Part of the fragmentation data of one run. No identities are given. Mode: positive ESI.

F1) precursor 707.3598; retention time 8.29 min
707.364:100 606.424:5 705.110:5 587.408:4 705.771:4

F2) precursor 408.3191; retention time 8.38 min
408.320:100 365.309:19

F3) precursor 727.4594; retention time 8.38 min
727.458:100

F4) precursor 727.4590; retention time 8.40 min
727.458:100

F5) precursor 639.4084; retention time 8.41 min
639.406:100 553.300:3

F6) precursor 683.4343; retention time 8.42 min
683.433:100

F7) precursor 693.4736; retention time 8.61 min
693.475:100

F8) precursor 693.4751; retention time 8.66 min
693.478:100

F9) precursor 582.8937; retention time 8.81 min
133.085:100 289.160:31 144.076:29 177.113:25 419.228:20 333.191:20 221.139:19 377.215:18 166.086:16

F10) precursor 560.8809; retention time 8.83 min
144.075:100 177.112:92 333.190:88 133.084:67 210.113:57 463.264:46 421.241:40 377.214:39 265.163:38 289.164:37

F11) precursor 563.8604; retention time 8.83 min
563.860:100 561.396:29 133.085:8 177.111:7 144.076:5 333.190:4 210.117:3

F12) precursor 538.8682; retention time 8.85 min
144.076:100 177.112:94 133.085:61 166.089:59 333.190:41 289.163:33 377.215:29 221.137:28 178.115:26 340.325:24

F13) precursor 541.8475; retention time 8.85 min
541.847:100 133.085:6 144.076:6 166.091:6 333.191:5 177.112:5 340.316:5 421.237:5 331.167:4 289.158:3

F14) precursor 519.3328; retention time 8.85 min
519.332:100 517.371:20 144.077:9 133.085:8 377.213:7 177.112:4 166.092:3 333.193:3 175.096:3 375.204:3

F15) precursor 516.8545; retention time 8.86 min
144.075:100 133.086:74 333.187:37 166.088:36 177.110:34 377.219:34 289.162:30 221.139:28 188.104:21 507.282:20

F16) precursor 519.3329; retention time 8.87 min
519.332:100 517.371:10 144.076:7 133.086:6 377.217:5 333.188:4 177.112:4 166.090:4 162.992:3 289.158:3

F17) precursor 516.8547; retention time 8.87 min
177.111:100 133.085:82 188.102:65 333.189:54 144.078:54 221.136:52 166.090:47 377.214:33 289.162:33 287.148:24

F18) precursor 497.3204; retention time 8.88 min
497.319:100 377.209:9 144.076:6 333.188:6 177.112:6 133.087:5 481.255:4 166.091:3 427.208:3 287.152:3

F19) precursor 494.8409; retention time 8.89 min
133.086:100 177.112:69 144.077:68 333.187:58 377.216:31 289.166:30 166.089:28 309.191:28 481.265:27 221.139:26

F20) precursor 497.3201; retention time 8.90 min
497.319:100 333.188:7 133.085:6 377.215:4 144.076:4 177.113:3 494.315:3 166.087:3 427.211:3 289.162:2

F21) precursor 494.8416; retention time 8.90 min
133.085:100 333.189:89 144.077:75 177.112:69 419.229:64 377.219:57 289.165:42 166.091:42 427.208:40 102.067:37

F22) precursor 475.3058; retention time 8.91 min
475.307:100 473.343:11 177.111:10 133.086:7 333.189:7 377.214:6 144.073:5 472.297:4 289.160:3 166.088:3

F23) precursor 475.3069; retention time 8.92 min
475.306:100 473.342:12 177.113:9 133.086:6 333.193:5 473.298:4 377.217:4 472.792:4 472.292:3 419.224:3

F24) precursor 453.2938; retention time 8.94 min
453.293:100 144.076:4 177.110:4 133.086:4 437.227:4 450.783:4 451.288:3 333.190:3 289.164:3 419.221:3

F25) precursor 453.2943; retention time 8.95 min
453.294:100 377.211:5 144.078:5 333.186:4 437.238:4 133.084:4 177.113:4 289.163:4 277.098:4 450.783:3

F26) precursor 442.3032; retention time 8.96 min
333.194:100 144.078:75 177.116:54 166.095:47 289.158:45

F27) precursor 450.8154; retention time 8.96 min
133.087:100 177.111:46 166.090:42 277.097:39 289.168:30 377.221:29 134.091:29 421.242:26 428.277:26

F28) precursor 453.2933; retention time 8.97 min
453.293:100 177.110:9 144.075:6

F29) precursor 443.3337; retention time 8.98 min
443.334:100

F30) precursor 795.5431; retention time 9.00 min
795.543:100

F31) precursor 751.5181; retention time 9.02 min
751.518:100 133.087:1 145.118:1

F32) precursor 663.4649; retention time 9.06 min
663.466:100 145.117:1

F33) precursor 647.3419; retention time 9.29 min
647.341:100 527.395:8 528.401:4 645.408:2 133.085:2

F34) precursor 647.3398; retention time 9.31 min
647.341:100 645.409:9 527.390:6 142.937:2 567.382:2 133.087:2

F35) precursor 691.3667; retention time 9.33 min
691.367:100 571.420:6 177.116:4

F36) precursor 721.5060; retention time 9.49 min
721.506:100 720.445:3

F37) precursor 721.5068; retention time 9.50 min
721.506:100 177.111:2

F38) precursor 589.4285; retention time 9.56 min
589.429:100 341.292:4

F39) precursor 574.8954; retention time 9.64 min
377.213:100 144.078:95 573.388:80 133.085:77 177.113:72 166.092:71 413.291:58 188.101:57 333.191:50

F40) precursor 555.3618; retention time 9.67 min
555.360:100 221.137:7 133.086:7 333.192:6 177.110:6 377.222:5

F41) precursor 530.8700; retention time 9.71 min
133.084:100 177.111:45 166.086:38 188.105:29 525.283:28 377.216:27 221.134:25 289.161:24 144.078:22 481.256:19

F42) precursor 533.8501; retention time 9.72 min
533.848:100 333.198:9 377.211:9 144.081:8

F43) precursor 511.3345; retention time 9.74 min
511.333:100 377.213:14 177.111:13 133.085:9 144.079:7 421.246:6 166.092:5 188.101:5 289.159:5

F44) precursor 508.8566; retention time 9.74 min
133.086:100 144.076:93 377.211:62 177.111:57 166.089:57 289.164:39 471.323:37 102.067:36 427.334:35 221.141:33

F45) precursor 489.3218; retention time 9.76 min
489.320:100 177.110:9 377.216:8 144.076:7 221.142:6 133.090:6 166.087:5 486.800:5 419.230:5 421.242:5

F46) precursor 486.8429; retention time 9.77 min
133.085:100 481.254:95 177.113:94 144.077:81 377.211:56 333.192:52 413.292:40

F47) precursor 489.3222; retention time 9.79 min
489.321:100 166.090:14 377.211:12 333.184:11 419.223:10 144.077:8 177.113:8 482.275:8 251.042:7

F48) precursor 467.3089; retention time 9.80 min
467.310:100 177.111:12 144.075:7 377.205:7

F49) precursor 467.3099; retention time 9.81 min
467.308:100 133.085:12 144.075:12 377.218:10 437.231:7

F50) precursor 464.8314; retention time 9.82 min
144.075:100 375.198:48 166.092:44 437.234:41

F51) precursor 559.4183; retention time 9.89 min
559.418:100 557.390:3

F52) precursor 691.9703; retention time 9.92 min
144.077:100 133.086:87 177.114:49 210.117:48 122.067:44 690.420:43

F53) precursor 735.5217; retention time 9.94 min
735.521:100 733.462:2

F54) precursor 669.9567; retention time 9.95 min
166.088:100 177.112:96 133.085:86 188.101:58 144.077:53 311.291:52 377.217:41 419.229:36

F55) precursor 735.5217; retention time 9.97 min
735.521:100

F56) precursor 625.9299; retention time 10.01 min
177.111:100 133.087:92 144.076:72 188.101:70 283.264:67 166.090:64 377.209:60 311.294:53 421.238:40 146.093:36

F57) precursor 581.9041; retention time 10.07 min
133.085:100 283.263:68 177.111:46 144.075:45 419.237:25 377.217:19 333.186:15

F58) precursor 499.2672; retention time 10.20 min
499.266:100 142.938:26 496.327:16 496.835:12 419.307:9 497.329:6

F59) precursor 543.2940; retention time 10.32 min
543.294:100 142.937:18 423.345:11 541.372:5

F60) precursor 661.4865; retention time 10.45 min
661.486:100

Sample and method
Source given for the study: Homo sapiens
MS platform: maXis
Health: no asthma
Material: child mattress dust
Title: Mattress Dust
Tags: asthma
